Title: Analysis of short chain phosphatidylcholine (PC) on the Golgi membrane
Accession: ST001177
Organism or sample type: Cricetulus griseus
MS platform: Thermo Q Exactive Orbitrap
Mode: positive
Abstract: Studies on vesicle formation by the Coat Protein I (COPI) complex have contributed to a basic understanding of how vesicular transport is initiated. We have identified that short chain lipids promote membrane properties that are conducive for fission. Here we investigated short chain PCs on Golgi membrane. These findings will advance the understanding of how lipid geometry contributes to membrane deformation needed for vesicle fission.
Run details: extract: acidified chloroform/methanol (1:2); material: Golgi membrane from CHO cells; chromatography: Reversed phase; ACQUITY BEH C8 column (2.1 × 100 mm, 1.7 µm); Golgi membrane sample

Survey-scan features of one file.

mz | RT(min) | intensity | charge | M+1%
309.2785 | 12.91 | 4.9e5 | - | -
685.3713 | 12.91 | 4.7e5 | - | -
736.4090 | 12.91 | 4.4e5 | - | -
405.2973 | 12.91 | 4.2e5 | - | -
413.1450 | 12.94 | 4.7e5 | - | -
360.3470 | 12.94 | 3.8e5 | - | -
724.3729 | 12.94 | 3.6e5 | - | -
381.2763 | 12.94 | 3.6e5 | - | -
736.9749 | 12.96 | 1.1e6 | - | -
736.4715 | 12.96 | 6.4e5 | - | -
675.2833 | 12.96 | 6.2e5 | 1 | 28
648.8125 | 12.96 | 5.6e5 | - | -
985.6051 | 12.96 | 5.1e5 | 1 | 51
411.2889 | 12.96 | 5.0e5 | - | -
326.2686 | 12.96 | 4.9e5 | 2 | 61
462.3212 | 12.96 | 4.4e5 | - | -
735.6256 | 12.96 | 3.4e5 | - | -
597.2378 | 12.98 | 4.8e6 | 1 | 37
653.3003 | 12.98 | 4.5e6 | - | -
670.3307 | 12.98 | 3.6e6 | 1 | 40
956.4860 | 12.98 | 1.6e6 | 2 | 113
423.3831 | 12.98 | 1.3e6 | 1 | 25
969.4380 | 12.98 | 1.0e6 | 2 | 111
632.3003 | 12.98 | 8.4e5 | 2 | 58
966.9597 | 12.98 | 8.2e5 | 2 | 104
961.9433 | 12.98 | 8.0e5 | 2 | 72
651.2906 | 12.98 | 7.4e5 | 2 | 69
629.8240 | 12.98 | 7.0e5 | 2 | 68
433.1535 | 12.98 | 6.1e5 | - | -
950.9560 | 12.98 | 5.5e5 | - | -
948.4845 | 12.98 | 5.1e5 | 2 | 119
679.3649 | 12.98 | 4.4e5 | - | -
401.3047 | 12.98 | 3.9e5 | - | -
354.2816 | 12.98 | 3.7e5 | 2 | 45
699.3641 | 12.98 | 3.7e5 | - | -
958.4469 | 12.98 | 3.6e5 | 2 | 188
953.9457 | 12.98 | 3.4e5 | - | -
383.3216 | 13.01 | 7.0e5 | 2 | 71
455.2787 | 13.03 | 7.0e5 | 1 | 35
495.8707 | 13.03 | 6.8e5 | 2 | 86
680.3854 | 13.03 | 4.4e5 | 1 | 57
384.2249 | 13.03 | 4.0e5 | - | -
643.7926 | 13.03 | 4.0e5 | - | -
338.3414 | 13.05 | 4.4e6 | 1 | 22
474.4152 | 13.05 | 2.0e6 | 1 | 32
545.3872 | 13.05 | 1.9e6 | 1 | 34
502.3522 | 13.05 | 1.2e6 | 1 | 30
479.2766 | 13.05 | 1.1e6 | 1 | 28
261.1481 | 13.05 | 1.0e6 | - | -
406.3283 | 13.05 | 8.9e5 | 1 | 28
384.3461 | 13.05 | 5.7e5 | 1 | 36
472.3054 | 13.05 | 4.6e5 | - | -
321.3150 | 13.05 | 4.6e5 | - | -
591.3434 | 13.05 | 4.3e5 | - | -
476.3024 | 13.05 | 4.1e5 | - | -
434.3262 | 13.05 | 3.9e5 | - | -
417.2996 | 13.05 | 3.8e5 | - | -
405.3722 | 13.05 | 3.8e5 | - | -
403.3416 | 13.05 | 3.4e5 | - | -
233.1534 | 13.08 | 1.2e6 | 1 | 15
670.5243 | 13.08 | 1.0e6 | 1 | 46
457.2949 | 13.08 | 7.7e5 | 1 | 31
585.3097 | 13.08 | 7.4e5 | 1 | 39
653.3361 | 13.08 | 6.1e5 | - | -
554.5142 | 13.08 | 5.3e5 | 1 | 39
385.3309 | 13.08 | 5.2e5 | - | -
247.1689 | 13.08 | 4.1e5 | - | -
349.3094 | 13.08 | 3.8e5 | - | -
363.2866 | 13.10 | 2.9e6 | 1 | 25
360.2893 | 13.10 | 2.4e6 | 1 | 22
343.2629 | 13.10 | 2.2e6 | 1 | 22
371.2577 | 13.10 | 8.4e5 | 1 | 28
425.3236 | 13.10 | 7.3e5 | - | -
605.3168 | 13.10 | 4.8e5 | - | -
249.1847 | 13.13 | 7.4e5 | - | -
540.4626 | 13.13 | 4.2e5 | - | -
355.2628 | 13.13 | 3.3e5 | - | -
714.3901 | 13.15 | 8.9e5 | 1 | 43
691.3133 | 13.15 | 7.5e5 | 1 | 45
323.2942 | 13.17 | 3.3e6 | 1 | 23
547.4028 | 13.17 | 2.2e6 | 1 | 39
686.3579 | 13.17 | 2.0e6 | 1 | 38
383.2214 | 13.17 | 1.4e6 | - | -
665.4239 | 13.17 | 1.1e6 | 1 | 41
571.3972 | 13.17 | 7.3e5 | 1 | 42
353.3028 | 13.17 | 6.2e5 | - | -
293.2836 | 13.17 | 5.3e5 | 1 | 22
429.2997 | 13.17 | 5.1e5 | 1 | 30
305.2837 | 13.17 | 4.6e5 | - | -
631.4600 | 13.17 | 3.8e5 | 2 | 52
362.2970 | 13.17 | 3.3e5 | - | -
325.2159 | 13.20 | 4.6e6 | 1 | 25
413.3047 | 13.20 | 2.9e6 | 1 | 25
310.3101 | 13.20 | 2.3e6 | 1 | 21
695.3469 | 13.20 | 1.9e6 | 1 | 42
660.4686 | 13.20 | 9.0e5 | 1 | 36
523.3612 | 13.20 | 7.2e5 | 1 | 34
509.1859 | 13.20 | 5.1e5 | - | -
717.3303 | 13.20 | 4.2e5 | - | -
419.3504 | 13.20 | 3.5e5 | - | -
565.2483 | 13.22 | 1.8e6 | 1 | 25
411.3255 | 13.22 | 1.6e6 | 1 | 34
659.2646 | 13.22 | 1.2e6 | 1 | 33
599.3261 | 13.22 | 1.1e6 | - | -
439.2842 | 13.22 | 1.0e6 | 1 | 28
367.3569 | 13.22 | 6.1e5 | - | -
297.2786 | 13.22 | 6.0e5 | - | -
343.2265 | 13.22 | 5.2e5 | - | -
652.3167 | 13.25 | 2.3e6 | 1 | 26
725.3938 | 13.25 | 1.9e6 | 1 | 39
568.4946 | 13.25 | 1.5e6 | - | -
680.3464 | 13.25 | 1.2e6 | 1 | 33
585.3456 | 13.25 | 7.9e5 | 1 | 39
711.3419 | 13.25 | 7.2e5 | 1 | 49
657.2727 | 13.25 | 7.0e5 | 1 | 45
298.3101 | 13.25 | 6.8e5 | 1 | 28
387.1929 | 13.25 | 4.4e5 | - | -
568.5301 | 13.25 | 3.8e5 | - | -
568.8122 | 13.25 | 3.8e5 | - | -
519.3701 | 13.25 | 3.7e5 | - | -
368.3516 | 13.27 | 1.5e6 | 1 | 32
395.3141 | 13.27 | 5.5e5 | - | -
483.3685 | 13.27 | 5.4e5 | 1 | 34
478.0074 | 13.27 | 4.1e5 | 3 | 54
898.1492 | 13.29 | 1.7e6 | 1 | 32
590.4396 | 13.29 | 9.3e5 | 1 | 46
360.3468 | 13.29 | 4.4e5 | - | -
568.0990 | 13.29 | 3.9e5 | 1 | 37
480.3899 | 13.32 | 6.9e5 | 1 | 28
568.8224 | 13.32 | 3.8e5 | - | -
383.3516 | 13.34 | 5.0e6 | 1 | 28
319.2629 | 13.34 | 3.0e6 | 1 | 21
336.2894 | 13.34 | 1.0e6 | 1 | 24
651.3220 | 13.34 | 8.4e5 | - | -
439.3184 | 13.34 | 5.6e5 | 1 | 27
329.2473 | 13.34 | 3.4e5 | - | -
741.3891 | 13.34 | 3.3e5 | - | -
365.3411 | 13.36 | 2.6e6 | 1 | 26
529.1783 | 13.36 | 1.6e6 | 1 | 20
450.4302 | 13.36 | 1.2e6 | 1 | 36
359.3154 | 13.36 | 1.0e6 | 1 | 29
369.2422 | 13.36 | 9.5e5 | - | -
679.3507 | 13.36 | 5.0e5 | - | -
287.2367 | 13.36 | 4.2e5 | - | -
668.3483 | 13.36 | 3.5e5 | - | -
727.3726 | 13.36 | 3.4e5 | - | -
269.1897 | 13.36 | 3.3e5 | - | -
341.3048 | 13.39 | 2.4e6 | 1 | 24
313.1796 | 13.39 | 3.7e5 | - | -
486.3579 | 13.41 | 1.5e6 | 1 | 37
339.2317 | 13.41 | 9.3e5 | 1 | 25
365.2662 | 13.41 | 3.5e5 | - | -
397.2717 | 13.41 | 3.3e5 | - | -
441.3000 | 13.44 | 3.4e6 | 1 | 33
463.2820 | 13.44 | 1.3e6 | 1 | 25
368.3156 | 13.44 | 9.7e5 | 2 | 44
295.2994 | 13.44 | 4.8e5 | 1 | 22
395.2944 | 13.44 | 4.6e5 | 1 | 30
494.3110 | 13.44 | 3.8e5 | - | -
684.3793 | 13.44 | 3.3e5 | 1 | 29
639.3209 | 13.46 | 2.9e6 | 1 | 35
394.3312 | 13.46 | 8.0e5 | 1 | 24
370.3312 | 13.46 | 4.7e5 | 1 | 25
458.3266 | 13.46 | 3.9e5 | 1 | 30
587.3262 | 13.48 | 3.9e6 | 1 | 33
323.2369 | 13.48 | 3.7e6 | 1 | 28
470.3630 | 13.48 | 1.3e6 | 1 | 33
474.3215 | 13.48 | 8.3e5 | 1 | 32
397.3100 | 13.48 | 7.5e5 | 1 | 30
632.3844 | 13.48 | 6.9e5 | 1 | 33
245.1535 | 13.48 | 6.1e5 | - | -
267.1742 | 13.48 | 6.0e5 | - | -
436.3633 | 13.48 | 6.0e5 | - | -
211.1118 | 13.48 | 5.5e5 | - | -
381.3151 | 13.48 | 4.2e5 | - | -
624.3307 | 13.48 | 3.7e5 | - | -
459.2658 | 13.48 | 3.6e5 | - | -
574.9185 | 13.51 | 1.5e6 | 2 | 66
341.2473 | 13.51 | 4.1e5 | 1 | 29
355.2266 | 13.53 | 1.0e6 | 1 | 27
272.2583 | 13.53 | 3.8e5 | - | -
443.3157 | 13.56 | 3.2e6 | 1 | 31
697.3630 | 13.56 | 1.7e6 | 1 | 40
496.4360 | 13.56 | 1.5e6 | 1 | 34
387.2530 | 13.56 | 1.3e6 | 1 | 28
719.3451 | 13.56 | 1.1e6 | 1 | 40
742.4206 | 13.56 | 9.1e5 | 1 | 38
460.3421 | 13.56 | 3.3e5 | - | -
427.2845 | 13.56 | 3.3e5 | 1 | 28
714.3899 | 13.58 | 9.9e5 | 1 | 38
489.3659 | 13.58 | 5.6e5 | 2 | 74
462.2981 | 13.58 | 3.4e5 | - | -
351.2868 | 13.60 | 2.9e6 | 1 | 22
599.3263 | 13.60 | 2.1e6 | 1 | 37
357.2421 | 13.60 | 1.3e6 | 1 | 29
342.3365 | 13.60 | 1.2e6 | 1 | 24
351.3247 | 13.60 | 8.0e5 | 1 | 23
566.4421 | 13.60 | 6.0e5 | 1 | 41
407.3133 | 13.60 | 5.7e5 | 1 | 29
430.3310 | 13.60 | 3.9e5 | 1 | 32
376.3416 | 13.63 | 3.7e5 | - | -
669.3315 | 13.65 | 3.0e6 | 1 | 38
345.2785 | 13.65 | 1.8e6 | 1 | 26
362.3053 | 13.65 | 1.8e6 | 1 | 26
381.3724 | 13.65 | 1.1e6 | 1 | 27
645.2617 | 13.65 | 6.1e5 | - | -
439.2837 | 13.65 | 4.4e5 | 1 | 33
253.2523 | 13.65 | 3.8e5 | - | -
329.1745 | 13.67 | 1.6e6 | 1 | 21
273.1118 | 13.67 | 1.1e6 | 1 | 19
307.2993 | 13.67 | 7.4e5 | 1 | 26
605.3162 | 13.67 | 7.1e5 | 1 | 39
707.5577 | 13.67 | 4.2e5 | 1 | 50
659.2660 | 13.70 | 2.6e6 | 1 | 38
680.3847 | 13.70 | 6.1e5 | 1 | 43
464.3132 | 13.70 | 4.9e5 | 1 | 33
327.1587 | 13.70 | 4.7e5 | - | -
575.3495 | 13.72 | 1.0e6 | 1 | 41
519.2873 | 13.72 | 9.3e5 | 1 | 27
693.3681 | 13.72 | 6.8e5 | 1 | 45
401.2321 | 13.72 | 5.0e5 | 1 | 31
447.2868 | 13.72 | 3.9e5 | 1 | 31
415.2476 | 13.75 | 5.7e5 | - | -
393.3724 | 13.75 | 5.2e5 | 1 | 29
435.4196 | 13.75 | 4.2e5 | 1 | 39
620.4084 | 13.75 | 3.4e5 | 1 | 52
787.3744 | 13.75 | 3.3e5 | - | -
912.1654 | 13.77 | 2.8e6 | 1 | 30
371.2579 | 13.77 | 1.7e6 | 1 | 25
383.2215 | 13.77 | 1.5e6 | 1 | 24
531.8999 | 13.77 | 1.0e6 | 2 | 66
315.1953 | 13.77 | 6.8e5 | 1 | 23
395.2942 | 13.77 | 6.2e5 | 1 | 28
555.3681 | 13.77 | 3.6e5 | 1 | 55
329.2472 | 13.77 | 3.5e5 | - | -
479.2766 | 13.77 | 3.5e5 | 1 | 38
434.1695 | 13.79 | 4.6e6 | 1 | 34
385.1166 | 13.79 | 2.5e6 | 1 | 30
238.0778 | 13.79 | 1.0e6 | 1 | 9
473.2814 | 13.79 | 5.8e5 | 1 | 38
917.1211 | 13.79 | 4.9e5 | - | -
417.1425 | 13.79 | 4.4e5 | - | -
465.2975 | 13.82 | 2.0e6 | 1 | 34
434.3260 | 13.82 | 1.8e6 | 1 | 29
488.3734 | 13.82 | 6.6e5 | 1 | 33
462.3574 | 13.82 | 4.5e5 | 1 | 30
441.3550 | 13.82 | 4.1e5 | - | -
494.3604 | 13.84 | 5.0e5 | 1 | 29
401.3049 | 13.84 | 3.7e5 | - | -
311.1639 | 13.84 | 3.4e5 | - | -
433.3291 | 13.87 | 2.5e6 | 2 | 59
413.3047 | 13.87 | 1.5e6 | 1 | 25
865.6514 | 13.87 | 1.1e6 | 1 | 62
569.3853 | 13.87 | 5.1e5 | 1 | 36
381.3150 | 13.87 | 3.5e5 | - | -
721.5722 | 13.87 | 3.4e5 | 1 | 60
355.2265 | 13.89 | 2.3e6 | 1 | 25
411.2891 | 13.89 | 1.1e6 | 1 | 29
427.3218 | 13.89 | 7.7e5 | 1 | 27
256.2632 | 13.89 | 7.4e5 | - | -
695.3833 | 13.89 | 5.2e5 | - | -
451.2813 | 13.89 | 4.3e5 | - | -
449.1129 | 13.91 | 1.7e6 | 1 | 24
496.4721 | 13.91 | 7.3e5 | 1 | 34
387.2164 | 13.91 | 5.4e5 | 1 | 27
311.0978 | 13.91 | 4.5e5 | - | -
691.3138 | 13.91 | 3.3e5 | - | -
477.1461 | 13.94 | 4.3e6 | 1 | 40
223.0634 | 13.94 | 3.7e6 | 1 | 4
359.0281 | 13.94 | 2.8e6 | 1 | 26
225.0427 | 13.94 | 2.0e6 | - | -
522.2040 | 13.94 | 1.6e6 | 1 | 40
409.3286 | 13.94 | 1.5e6 | 1 | 25
369.3362 | 13.94 | 1.3e6 | 1 | 23
281.0507 | 13.94 | 1.2e6 | - | -
341.0176 | 13.94 | 1.1e6 | 1 | 28
396.3465 | 13.94 | 8.8e5 | 1 | 21
536.4436 | 13.94 | 5.9e5 | 1 | 39
433.0819 | 13.94 | 5.6e5 | 1 | 23
227.0219 | 13.94 | 4.7e5 | - | -
399.2654 | 13.94 | 4.1e5 | - | -
300.0604 | 13.94 | 3.7e5 | - | -
299.0615 | 13.96 | 2.2e6 | - | -
519.1387 | 13.96 | 1.7e6 | 1 | 47
297.0822 | 13.96 | 1.4e6 | - | -
646.3995 | 13.96 | 1.3e6 | 1 | 40
295.1030 | 13.96 | 7.6e5 | - | -
582.2072 | 13.96 | 7.0e5 | 1 | 57
452.2856 | 13.96 | 6.9e5 | - | -
313.1795 | 13.96 | 5.3e5 | - | -
224.0625 | 13.96 | 5.1e5 | - | -
418.3887 | 13.96 | 3.8e5 | - | -
397.3274 | 13.96 | 3.8e5 | - | -
504.1080 | 13.96 | 3.6e5 | - | -
207.0316 | 13.96 | 3.4e5 | - | -
407.2281 | 13.98 | 2.0e6 | 1 | 22
429.2103 | 13.98 | 1.6e6 | 1 | 26
537.1493 | 13.98 | 1.5e6 | 1 | 52
640.5144 | 13.98 | 1.1e6 | 1 | 37
370.2502 | 13.98 | 1.1e6 | - | -
503.1073 | 13.98 | 6.4e5 | - | -
618.3681 | 13.98 | 5.5e5 | 1 | 43
447.3464 | 13.98 | 5.0e5 | - | -
224.1279 | 13.98 | 3.8e5 | - | -
403.3332 | 13.98 | 3.5e5 | - | -
375.0941 | 13.98 | 3.3e5 | - | -
395.3876 | 14.01 | 4.9e6 | 1 | 27
457.2852 | 14.01 | 7.8e5 | 1 | 26
285.0094 | 14.01 | 5.4e5 | - | -
412.4148 | 14.01 | 3.7e5 | - | -
554.4050 | 14.01 | 3.4e5 | - | -
674.4836 | 14.01 | 3.4e5 | - | -
679.3518 | 14.03 | 9.4e5 | 1 | 36
450.3571 | 14.06 | 9.3e5 | 1 | 30
474.3212 | 14.06 | 7.6e5 | 1 | 28
783.4356 | 14.06 | 5.2e5 | 1 | 54
697.3610 | 14.06 | 5.1e5 | 1 | 49
209.0807 | 14.06 | 4.6e5 | - | -
261.1482 | 14.08 | 2.1e6 | 1 | 14
755.5795 | 14.10 | 9.5e5 | 1 | 47
623.3261 | 14.13 | 5.0e6 | 1 | 35
390.3108 | 14.13 | 2.1e6 | 2 | 51
566.4545 | 14.13 | 1.4e6 | 1 | 34
779.6143 | 14.13 | 1.2e6 | 1 | 48
257.2472 | 14.13 | 1.1e6 | 1 | 17
447.0995 | 14.13 | 4.5e5 | 1 | 37
640.3526 | 14.18 | 1.7e6 | 1 | 28
668.3839 | 14.18 | 3.8e5 | - | -
397.3097 | 14.20 | 1.4e6 | - | -
681.3681 | 14.20 | 9.2e5 | - | -
283.1689 | 14.20 | 3.9e5 | - | -
486.3590 | 14.20 | 3.3e5 | - | -
654.5302 | 14.22 | 5.0e6 | 1 | 46
423.2891 | 14.22 | 3.0e6 | 1 | 25
409.3286 | 14.22 | 1.8e6 | 1 | 26
484.3420 | 14.22 | 1.6e6 | 1 | 34
545.3873 | 14.22 | 1.5e6 | 1 | 27
694.5492 | 14.22 | 1.3e6 | 1 | 50
312.3259 | 14.22 | 1.0e6 | 1 | 19
441.3358 | 14.22 | 9.1e5 | 1 | 30
463.2818 | 14.22 | 6.2e5 | 1 | 40
329.1744 | 14.22 | 4.8e5 | - | -
455.3154 | 14.25 | 3.1e6 | 1 | 34
926.1812 | 14.25 | 2.8e6 | 1 | 32
399.2891 | 14.25 | 1.6e6 | 1 | 28
457.2371 | 14.25 | 6.8e5 | 1 | 37
439.2852 | 14.25 | 3.4e5 | - | -
567.2499 | 14.27 | 1.8e6 | 1 | 26
354.3356 | 14.27 | 5.9e5 | 1 | 33
675.2610 | 14.29 | 2.4e6 | 1 | 33
379.2815 | 14.29 | 1.4e6 | 1 | 21
547.4030 | 14.29 | 1.4e6 | 1 | 43
696.3810 | 14.29 | 7.4e5 | 1 | 35
451.4144 | 14.29 | 6.3e5 | - | -
641.3732 | 14.29 | 6.2e5 | 1 | 37
433.3658 | 14.29 | 5.0e5 | - | -
710.3959 | 14.29 | 4.8e5 | - | -
695.3570 | 14.29 | 4.3e5 | - | -
529.3923 | 14.29 | 3.3e5 | - | -
419.3506 | 14.29 | 3.3e5 | - | -
449.1486 | 14.32 | 7.4e5 | 1 | 24
393.2979 | 14.32 | 6.8e5 | - | -
425.3378 | 14.32 | 4.7e5 | - | -
383.2925 | 14.32 | 4.2e5 | - | -
467.3713 | 14.32 | 3.8e5 | - | -
651.9771 | 14.32 | 3.4e5 | - | -
693.4547 | 14.34 | 4.1e6 | 1 | 38
383.2214 | 14.34 | 9.6e5 | 1 | 28
337.3098 | 14.34 | 8.0e5 | 1 | 23
377.3023 | 14.34 | 7.9e5 | 1 | 23
709.4287 | 14.34 | 5.0e5 | - | -
345.2786 | 14.34 | 4.1e5 | - | -
707.3835 | 14.34 | 4.0e5 | 1 | 48
710.4302 | 14.34 | 4.0e5 | - | -
356.3520 | 14.34 | 3.5e5 | - | -
580.2342 | 14.34 | 3.4e5 | - | -
362.3625 | 14.34 | 3.4e5 | - | -
345.3361 | 14.37 | 2.6e6 | 1 | 24
647.5119 | 14.37 | 2.2e6 | 1 | 38
371.3152 | 14.37 | 1.4e6 | 1 | 25
483.3677 | 14.37 | 8.7e5 | 1 | 37
638.4481 | 14.37 | 8.5e5 | 2 | 85
667.3524 | 14.37 | 7.8e5 | 1 | 36
677.3732 | 14.37 | 6.7e5 | 1 | 46
349.2157 | 14.37 | 4.8e5 | - | -
671.4732 | 14.37 | 4.7e5 | - | -
385.3438 | 14.37 | 3.9e5 | - | -
309.3150 | 14.39 | 6.8e5 | 1 | 26
653.4618 | 14.39 | 6.7e5 | 1 | 48
425.9689 | 14.39 | 6.1e5 | - | -
817.3844 | 14.39 | 4.5e5 | - | -
577.3052 | 14.39 | 3.7e5 | - | -
457.2851 | 14.41 | 8.4e5 | 1 | 26
407.3131 | 14.41 | 8.3e5 | 1 | 24
738.3976 | 14.41 | 7.8e5 | - | -
693.3689 | 14.41 | 7.1e5 | 1 | 45
754.4211 | 14.41 | 6.6e5 | - | -
569.4362 | 14.41 | 5.7e5 | 1 | 56
421.3670 | 14.41 | 3.7e5 | - | -
397.3827 | 14.41 | 3.7e5 | - | -
